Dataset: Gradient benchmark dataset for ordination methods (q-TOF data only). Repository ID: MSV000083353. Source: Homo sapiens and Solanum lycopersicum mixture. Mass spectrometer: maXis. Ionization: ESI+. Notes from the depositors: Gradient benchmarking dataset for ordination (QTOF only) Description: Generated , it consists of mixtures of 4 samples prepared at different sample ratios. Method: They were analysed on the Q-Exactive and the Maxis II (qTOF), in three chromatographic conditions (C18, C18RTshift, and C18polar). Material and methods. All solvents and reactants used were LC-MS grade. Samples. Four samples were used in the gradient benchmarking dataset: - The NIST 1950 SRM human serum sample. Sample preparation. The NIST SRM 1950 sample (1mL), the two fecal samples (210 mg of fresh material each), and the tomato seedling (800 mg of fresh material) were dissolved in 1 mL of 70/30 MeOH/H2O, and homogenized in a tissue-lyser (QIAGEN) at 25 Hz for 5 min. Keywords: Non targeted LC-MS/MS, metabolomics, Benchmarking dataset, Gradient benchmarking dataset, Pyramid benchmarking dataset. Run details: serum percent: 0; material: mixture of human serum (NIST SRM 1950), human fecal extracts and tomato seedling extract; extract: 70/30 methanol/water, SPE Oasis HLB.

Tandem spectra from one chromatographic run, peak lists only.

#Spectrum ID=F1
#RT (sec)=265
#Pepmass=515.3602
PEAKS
119.0674:13
122.0910:12
151.1168:13
162.1136:13
162.1390:18
165.0926:17
182.0417:13
187.0712:16
203.1415:14
213.1669:13
255.2098:19
279.1906:16
333.2295:23
351.2541:58
445.2314:30
457.3266:18
463.2379:14
471.3206:24
497.3215:100
498.3310:45
499.3479:27
513.3508:44

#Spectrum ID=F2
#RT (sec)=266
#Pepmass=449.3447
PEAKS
105.0684:17
107.0846:13
133.0993:14
145.1041:12
147.1197:12
159.1165:18
161.1306:12
175.1512:24
177.1641:12
185.1324:14
189.1650:35
211.1482:11
225.1651:12
239.1787:12
281.2280:25
287.2028:28
299.2397:26
305.2111:100
306.2153:18
317.2466:50
395.2977:15
413.3019:16

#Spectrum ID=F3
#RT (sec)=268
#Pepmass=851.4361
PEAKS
285.2437:34
286.2483:6
408.2509:5
426.2601:21
433.2563:8
434.2631:7
435.2720:7
437.1933:100
437.2871:11
438.1983:21
439.3038:12

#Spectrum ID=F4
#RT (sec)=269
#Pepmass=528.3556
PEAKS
119.0852:26
133.1001:22
135.1157:32
147.1168:33
149.1329:41
161.1329:35
177.1273:25
187.1492:24
201.1637:30
211.1498:43
215.1793:39
229.1617:35
231.1747:27
236.0924:90
243.1761:23
295.2436:22
297.2570:21
321.2602:48
339.2682:69
340.2729:20
492.3108:100
493.3116:25

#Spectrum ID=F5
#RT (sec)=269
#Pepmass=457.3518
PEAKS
107.0841:30
119.0848:26
121.1000:29
133.0994:25
145.1019:40
147.1185:20
149.1329:24
159.1168:26
161.1353:28
163.1478:45
175.1505:26
177.1639:43
187.1492:100
188.1516:26
189.1644:61
191.1798:30
199.1491:28
201.1629:91
202.1692:21
203.1794:25
204.1805:24
205.1591:47

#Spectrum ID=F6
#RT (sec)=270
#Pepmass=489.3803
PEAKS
109.0990:15
121.0993:29
133.0982:22
135.1165:18
145.1012:14
147.1167:46
149.0941:32
149.1266:11
159.1155:23
161.1317:13
175.1467:16
177.1631:34
187.1491:40
189.1648:33
196.0605:17
201.1648:83
202.1637:14
203.1803:15
205.1596:100
213.1625:13
219.1739:20
407.3292:22

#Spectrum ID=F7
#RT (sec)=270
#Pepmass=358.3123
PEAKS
85.0269:22
95.0844:6
102.0899:5
107.0852:6
109.1016:6
133.0959:4
135.1188:4
139.0960:4
144.0979:8
163.0796:5
185.1109:4
186.2207:15
197.1890:5
216.1974:25
299.1957:5
299.2235:10
356.2579:5
356.3542:100

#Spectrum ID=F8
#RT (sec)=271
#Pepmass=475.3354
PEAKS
107.0846:8
119.0834:11
121.0432:11
133.1007:12
135.1160:6
139.0500:100
140.0521:9
145.1043:7
149.1294:7
165.0899:13
187.1378:7
189.1699:11
191.1109:6
196.0604:13
201.1625:7
202.1624:8
203.1864:8
255.2139:7
415.2933:11
430.3416:13
439.3202:6
473.3283:15

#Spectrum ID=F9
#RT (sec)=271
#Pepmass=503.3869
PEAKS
93.0658:24
95.0917:16
107.0864:15
121.1011:19
122.0693:19
173.1319:22
175.0287:17
175.1439:26
177.1589:15
189.1696:19
191.1397:28
191.1792:24
203.1790:59
337.1542:15
337.2028:21
337.2867:16
357.2431:18
375.2289:19
409.1747:20
439.2802:23
485.3473:21
501.3597:100

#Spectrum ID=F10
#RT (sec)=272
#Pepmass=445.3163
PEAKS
109.0644:23
121.0651:20
147.1152:22
161.0969:24
165.1288:22
173.0980:33
181.1206:33
185.1319:20
193.1242:18
197.1350:24
201.1260:20
227.1423:26
245.1544:19
265.1606:22
301.1808:21
313.2100:19
331.2265:37
391.2659:21
409.2757:61
410.2783:24
427.2859:100
428.2886:24

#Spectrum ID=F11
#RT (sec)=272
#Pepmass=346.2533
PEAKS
123.0435:100
124.0470:10
145.0656:8
149.0606:12
161.0532:4
163.0760:8
255.1489:5

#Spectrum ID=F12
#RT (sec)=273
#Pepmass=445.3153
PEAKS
109.0644:19
121.0642:17
125.0951:13
161.0955:14
165.1276:21
173.0966:27
181.1222:20
183.1185:17
183.1346:16
185.1331:18
227.1431:29
245.1539:19
265.1596:28
283.1697:21
301.1797:27
311.1994:18
331.2277:25
391.2637:20
409.2743:51
410.2772:15
427.2847:100
428.2879:27

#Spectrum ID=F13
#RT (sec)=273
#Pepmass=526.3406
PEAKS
145.1011:34
147.1166:9
149.1321:18
159.1160:7
161.1338:5
199.1485:12
201.1632:11
213.1633:10
215.1798:12
227.1426:6
227.1789:8
229.1592:4
241.1969:4
245.1559:8
309.2583:100
310.2628:22
319.2427:9
337.2525:23
338.2575:5
355.2628:42
356.2683:8
373.2754:7

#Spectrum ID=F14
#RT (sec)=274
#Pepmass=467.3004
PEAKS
86.0967:6
100.0200:4
104.1058:13
125.0008:6
151.0737:7
184.0734:100
185.0791:5
191.1059:7
196.0559:6
205.1240:5
285.2429:4
308.2624:5

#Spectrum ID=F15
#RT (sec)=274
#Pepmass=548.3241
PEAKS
130.0908:12
166.0920:16
180.0799:12
180.1039:21
189.1291:14
201.1616:11
252.1594:53
279.1535:11
295.2307:11
299.1715:19
303.1768:13
362.1649:18
367.2988:23
422.2412:15
448.2327:11
509.3520:14
511.0964:14
512.2821:17
530.2891:100
531.2939:18
545.3367:33
546.3280:16

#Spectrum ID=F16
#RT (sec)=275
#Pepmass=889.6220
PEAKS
295.2078:7
313.2159:4
331.2278:29
332.2297:7
409.2751:4
427.2834:19
428.2872:7
445.2950:100
446.2980:27
447.3018:7

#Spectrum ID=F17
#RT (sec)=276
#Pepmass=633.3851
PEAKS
85.0293:53
122.0255:49
129.0711:27
130.0836:62
131.0867:60
133.1017:31
143.0849:29
144.0997:100
148.0955:67
161.1315:22
164.0382:49
171.1189:29
177.0936:22
183.0667:34
185.1308:29
187.1461:25
245.1534:22
274.1100:57
275.1263:21
411.2514:30
472.3486:26
504.3153:28

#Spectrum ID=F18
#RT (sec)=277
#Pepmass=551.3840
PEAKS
124.0737:4
136.1114:48
137.1131:5
180.1021:100
181.1045:11
259.1794:34
260.1844:10
301.1879:6
426.2727:8

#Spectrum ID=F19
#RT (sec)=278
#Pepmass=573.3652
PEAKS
146.0592:13
148.0741:15
166.0804:5
177.0514:5
177.0902:6
196.0738:5
202.0844:100
203.0919:8
273.2206:7
281.1646:14
283.1872:4
286.1473:5
315.1698:92
316.1720:18
323.1833:5
327.1669:29
328.1740:13
448.2604:4
514.3843:9
533.2792:6
551.2848:16

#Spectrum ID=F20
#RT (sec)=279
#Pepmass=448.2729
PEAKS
105.0701:19
107.0843:12
117.0676:15
119.0843:16
121.1003:15
131.0863:11
132.0101:100
133.1015:15
135.1163:11
143.0875:12
145.1006:16
146.0282:16
147.1166:14
157.1000:16
159.1164:14
171.1151:14
189.1630:11
199.1500:11
287.1987:21
388.2316:35
402.2466:24
413.3076:28

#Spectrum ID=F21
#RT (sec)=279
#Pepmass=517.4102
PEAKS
141.0683:9
149.1310:7
173.1306:7
184.0719:38
189.1629:6
202.0125:5
252.2646:7
264.2693:12
273.2197:5
282.2735:5
449.2576:9
459.2765:5
459.3549:8
467.2675:10
485.3572:5
487.3745:100
488.3790:39
489.3819:8
499.3497:9
500.3882:5
515.2869:5
515.3682:43

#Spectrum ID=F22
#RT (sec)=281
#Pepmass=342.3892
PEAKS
95.0861:9
103.0575:10
120.0865:10
135.0472:12
145.1019:13
163.0795:14
175.1237:9
184.2065:75
186.2204:100
187.0762:13
187.2250:10
200.2036:10
202.2178:76
203.2197:10
211.1466:8
246.0978:9
281.3426:8

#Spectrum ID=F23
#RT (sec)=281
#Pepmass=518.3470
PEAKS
104.1056:18
184.0734:100
185.0777:5
515.3722:4

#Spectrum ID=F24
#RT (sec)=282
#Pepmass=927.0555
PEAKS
143.1197:16
171.1103:17
187.1081:81
203.1413:17
209.0903:15
260.1635:13
274.0865:14
310.2165:16
313.1810:12
343.1433:20
371.1384:100
372.1444:28
412.2540:13
456.2237:26
484.2228:64
485.2292:21
486.2350:10
540.3172:10
583.2906:40
584.2905:16
652.3041:13
723.3508:17

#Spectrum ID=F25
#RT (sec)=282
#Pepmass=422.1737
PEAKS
242.1089:8
256.1225:9
270.1405:100
271.1429:17
284.1551:22
285.1594:4
342.1614:8
344.1772:12

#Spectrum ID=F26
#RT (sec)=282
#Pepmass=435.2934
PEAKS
119.0851:28
123.1168:15
137.0571:29
147.1146:19
148.1211:16
159.1154:21
160.9827:15
162.0190:15
176.0923:15
202.1041:22
211.1504:29
213.1621:15
215.1519:15
215.1793:53
227.1738:21
271.2113:17
273.2291:18
315.2402:24
333.2379:50
375.2553:100
376.2507:22
433.2540:59

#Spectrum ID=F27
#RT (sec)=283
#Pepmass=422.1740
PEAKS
242.1091:7
256.1248:10
257.1295:4
270.1404:100
271.1445:16
284.1555:29
285.1598:5
342.1625:8
344.1782:12

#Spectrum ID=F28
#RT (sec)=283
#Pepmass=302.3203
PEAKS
102.0903:25
106.0868:52
120.0561:17
199.0294:23
202.8720:22
227.0771:17
240.2649:21
243.1396:19
284.2968:100
298.2271:17

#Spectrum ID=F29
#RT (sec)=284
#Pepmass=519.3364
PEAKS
105.0699:8
107.0829:5
138.0035:5
141.0653:91
149.1376:5
156.0088:5
165.0925:5
184.0038:6
184.0734:16
187.1505:5
202.0191:12
220.0252:6
237.0526:6
252.2698:36
264.2682:100
265.2725:21
282.2799:11
332.2571:5
417.3097:12
418.3232:6
517.3529:56
519.3442:75

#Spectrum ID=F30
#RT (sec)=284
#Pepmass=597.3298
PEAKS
95.0819:6
97.0675:4
98.9837:8
121.0996:9
123.1175:5
133.1044:4
137.1317:4
155.0106:20
165.1616:5
173.0220:8
245.2264:4
263.2426:11
264.2381:4
337.2056:4
337.2755:100
338.2756:30
595.3591:4

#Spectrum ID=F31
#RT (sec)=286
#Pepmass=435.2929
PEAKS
133.1024:19
135.1168:12
137.0557:14
147.1166:17
159.1202:14
161.1342:13
167.0970:9
187.1504:14
213.1615:19
241.1925:13
247.1719:9
257.2313:9
279.1557:10
295.1535:62
309.1744:10
333.2398:100
334.2445:21
357.2371:37
358.2524:12
375.2515:38
376.2551:15
383.3247:11

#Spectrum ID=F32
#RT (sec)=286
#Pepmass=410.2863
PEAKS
155.0097:4
161.1328:5
187.1457:9
238.2535:100
239.2538:16
256.2642:27
336.2327:7
339.2107:5
357.2814:6

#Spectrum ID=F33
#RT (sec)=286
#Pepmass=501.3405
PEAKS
95.0812:37
119.0870:39
133.0996:30
149.0925:65
159.1204:37
165.0918:68
166.0838:54
166.1267:30
173.1423:33
177.0909:42
268.1052:32
337.2726:79
338.2087:30
351.2443:53
360.2646:36
378.2528:37
431.2442:36
499.3348:100

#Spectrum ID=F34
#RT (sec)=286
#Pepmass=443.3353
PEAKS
85.0274:10
95.0851:12
98.9832:23
109.1006:16
111.0786:8
135.1194:9
147.1163:8
149.0969:48
151.0758:38
155.0083:21
163.1484:10
175.1086:12
189.1316:15
191.1067:24
192.1114:12
225.2232:8
243.2347:10
268.2668:12
299.2595:100
300.2589:50
301.2649:23
357.2778:11

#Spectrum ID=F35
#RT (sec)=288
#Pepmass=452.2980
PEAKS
109.0998:8
119.0823:9
121.1011:10
147.1172:10
149.1342:13
175.1492:13
177.0919:13
189.1622:11
195.1406:9
201.1628:17
215.1800:11
221.1553:14
261.1860:8
275.1995:9
311.2598:55
312.2623:13
339.2680:9
357.2791:100
358.2852:18
413.2338:11
431.2489:13
449.2585:14

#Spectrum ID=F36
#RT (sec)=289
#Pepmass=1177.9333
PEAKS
339.2689:6
357.2790:100
358.2824:24
375.2895:16
376.2931:4
785.5906:10
786.5944:5

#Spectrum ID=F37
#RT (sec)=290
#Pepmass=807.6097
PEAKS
413.2668:40
414.2698:12
415.2818:100
416.2849:26
433.2928:13

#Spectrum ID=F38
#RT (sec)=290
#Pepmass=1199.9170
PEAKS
413.2676:24
414.2730:6
415.2820:100
416.2855:26
433.2918:15
807.5704:7

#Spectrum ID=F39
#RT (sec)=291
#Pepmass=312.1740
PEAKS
103.0539:6
112.0740:5
115.0535:4
131.0490:14
141.0694:85
142.0725:9
161.0603:4
169.0648:100
170.0684:13
197.0600:35
198.0639:5
199.0752:25
200.0807:4
227.0705:41
228.0741:7

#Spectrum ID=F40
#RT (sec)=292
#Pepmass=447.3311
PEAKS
133.1006:39
145.1008:24
147.1156:16
159.1163:24
171.1173:15
173.1318:30
175.1483:14
185.1318:24
187.1472:46
199.1485:15
215.1448:16
241.1963:14
255.2106:14
279.2109:28
297.2227:52
315.2328:100
316.2348:19
333.2415:25
411.2899:73
412.2929:20
429.2997:75
430.3019:25

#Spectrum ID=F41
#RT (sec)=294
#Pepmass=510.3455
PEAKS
133.1010:11
135.1145:12
137.1064:100
138.1088:12
147.1161:11
177.1276:16
187.1475:11
199.1470:11
201.1650:19
213.1628:13
215.1774:25
229.1618:13
236.0931:19
321.2578:27
339.2690:43
340.2723:12
457.3597:12
469.2895:12
475.3675:36
476.3727:15
492.3152:16
493.3792:18

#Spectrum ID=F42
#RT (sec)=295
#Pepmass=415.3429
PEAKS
119.0871:11
131.0853:11
133.1015:12
145.1005:16
147.1157:18
157.0984:12
159.1197:15
161.1316:17
171.1169:15
173.1308:17
199.1485:12
213.1638:29
215.1804:31
227.1803:21
239.1790:11
241.1933:19
253.1951:15
254.2042:14
255.2130:18
289.2155:12
397.3109:100
398.3141:20

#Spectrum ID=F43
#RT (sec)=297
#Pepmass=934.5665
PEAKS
129.1019:16
143.1167:14
171.1127:22
187.1075:82
188.1108:10
203.1388:11
211.1467:11
242.1503:12
260.1630:10
274.0866:23
313.1845:11
343.1434:22
371.1379:88
372.1381:15
456.2306:31
481.2752:10
484.2224:100
485.2280:26
499.2868:12
597.3094:44
598.3141:20
737.3629:11

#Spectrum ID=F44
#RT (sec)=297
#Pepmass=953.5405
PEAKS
86.0946:5
129.1015:5
141.0586:5
143.0773:8
155.0700:12
211.1512:6
274.0825:13
284.1861:6
299.1707:7
334.1415:100
335.1462:20
343.1438:15
371.1395:28
372.1473:8
435.2740:7
439.2068:8
456.2216:7
484.2243:14
501.3447:8
515.2358:6
597.3049:6
816.4854:10

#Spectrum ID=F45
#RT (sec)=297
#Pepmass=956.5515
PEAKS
274.0848:8
299.2568:4
334.0923:8
334.1419:100
335.1461:13
343.1435:5
352.1513:6
371.1394:19
435.2754:9
484.2269:6
644.0096:6
952.9863:8
953.4882:15
954.0116:6
954.5096:8
955.0407:4

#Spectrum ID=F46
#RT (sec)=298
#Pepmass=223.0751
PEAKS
151.0323:18
169.0351:28
171.0116:21
191.0002:100
191.9994:29
193.0007:13
194.9921:16
207.0323:86
207.1436:24
209.0117:92
210.0135:27
211.0066:14
215.0033:23

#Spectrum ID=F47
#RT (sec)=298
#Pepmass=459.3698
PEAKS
145.1019:11
147.1146:11
149.0943:11
175.1472:12
177.1644:56
178.1668:12
187.1460:20
189.1633:30
191.1806:11
195.0010:20
201.1644:16
203.1794:10
205.1616:10
219.1809:22
299.2592:55
300.2607:10
308.9446:17
395.3328:14
401.2058:23
419.2185:100
435.1861:24
453.1884:20

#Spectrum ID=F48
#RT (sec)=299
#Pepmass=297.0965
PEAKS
105.0691:6
107.0846:7
160.1198:7
169.0266:7
190.9558:8
225.0446:48
226.0459:12
227.0227:16
227.0454:11
247.0139:11
248.9858:11
265.0210:25
266.9979:79
267.9998:7
268.9924:14
281.0499:23
282.0526:8
283.0292:100
284.0312:34
285.0129:13
285.0270:15
295.1605:6

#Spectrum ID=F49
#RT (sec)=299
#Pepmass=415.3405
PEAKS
105.0695:15
119.0844:13
131.0851:12
133.0993:15
145.1009:25
147.1161:19
159.1167:27
161.1309:15
173.1310:17
185.1311:16
199.1478:21
213.1638:32
215.1796:16
227.1787:34
239.1807:14
241.1931:12
254.2018:22
255.2096:18
303.2333:11
315.2322:13
397.3108:100
398.3123:30

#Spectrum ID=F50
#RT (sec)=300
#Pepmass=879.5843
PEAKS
216.0646:7
268.2631:7
299.2585:100
300.2628:21
379.2245:9
422.2672:23
423.2697:6
440.2778:57
441.2805:12

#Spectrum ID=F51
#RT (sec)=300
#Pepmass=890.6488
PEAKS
268.2645:4
299.2574:100
300.2598:21
379.2219:8
422.2682:30
423.2755:8
440.2777:67
441.2840:12

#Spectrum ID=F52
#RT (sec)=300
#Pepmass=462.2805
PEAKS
120.9612:9
151.0756:15
165.0927:15
176.9915:6
190.9632:7
191.1081:14
195.0011:25
225.2230:6
299.2578:57
300.2596:19
308.9508:4
339.2499:8
401.2061:14
402.2111:5
419.2176:100
420.2202:22
435.1741:6
453.1945:4
459.3507:8
460.3503:4

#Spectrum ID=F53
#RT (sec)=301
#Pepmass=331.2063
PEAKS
173.0598:18
183.0804:8
187.0751:8
191.1068:28
197.0966:21
197.1329:6
200.0837:8
203.1065:11
205.1219:10
211.1133:7
215.1067:100
216.1109:14
217.1225:10
225.1276:32
226.1335:6
229.1233:15
242.1296:7
243.1380:25
267.1746:33
268.1784:7
285.1850:44
286.1880:9

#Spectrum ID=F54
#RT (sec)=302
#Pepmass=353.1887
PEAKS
91.0518:10
93.0686:8
105.0694:14
107.0479:8
107.0851:17
109.0982:16
117.0705:10
119.0863:6
121.0994:9
131.0866:11
135.1138:16
145.0986:14
149.1311:10
151.1111:8
161.1382:7
187.1495:7
229.1358:9
245.1660:27
261.2261:20
307.1664:100
308.1721:23
310.1846:7

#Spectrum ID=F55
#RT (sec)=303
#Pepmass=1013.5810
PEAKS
353.1723:100
354.1768:19
371.1845:11

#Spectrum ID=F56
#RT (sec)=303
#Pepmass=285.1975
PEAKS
155.0838:6
161.0586:9
169.1063:9
173.0602:37
181.0669:7
183.0778:17
189.0962:6
191.1034:8
197.0955:31
197.1276:9
198.0992:8
200.0823:17
209.0985:7
214.1098:7
215.1078:100
216.1046:14
224.1153:6
225.1255:12
229.1227:9
239.1353:12
242.1366:7
267.1797:10

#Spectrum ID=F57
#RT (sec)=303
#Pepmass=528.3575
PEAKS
135.1155:16
147.1156:13
149.1314:10
154.0482:9
159.1156:12
161.1311:12
177.1273:11
201.1633:17
211.1495:15
215.1793:26
218.0809:10
229.1586:20
231.1752:11
236.0928:43
243.1757:9
257.1914:10
297.2592:12
321.2585:27
339.2690:61
340.2725:16
492.3118:100
493.3141:35

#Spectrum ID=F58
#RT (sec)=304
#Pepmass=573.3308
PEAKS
98.9836:5
155.0110:19
239.2368:5
261.0358:4
313.2742:100
314.2775:25

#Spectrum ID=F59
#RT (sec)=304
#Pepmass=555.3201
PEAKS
98.9839:18
155.0100:100
156.0134:5
239.2382:8
313.2742:37
314.2771:10
317.0638:5
546.2367:5
552.3201:12

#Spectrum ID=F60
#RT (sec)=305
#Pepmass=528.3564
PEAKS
135.1165:12
147.1164:12
149.1323:11
154.0500:10
161.1320:13
177.1279:10
187.1479:9
201.1642:15
203.1430:9
211.1481:13
215.1797:25
218.0813:12
229.1590:15
229.1951:9
236.0919:37
243.1748:9
297.2585:8
321.2582:26
339.2689:53
340.2723:15
492.3112:100
493.3147:34
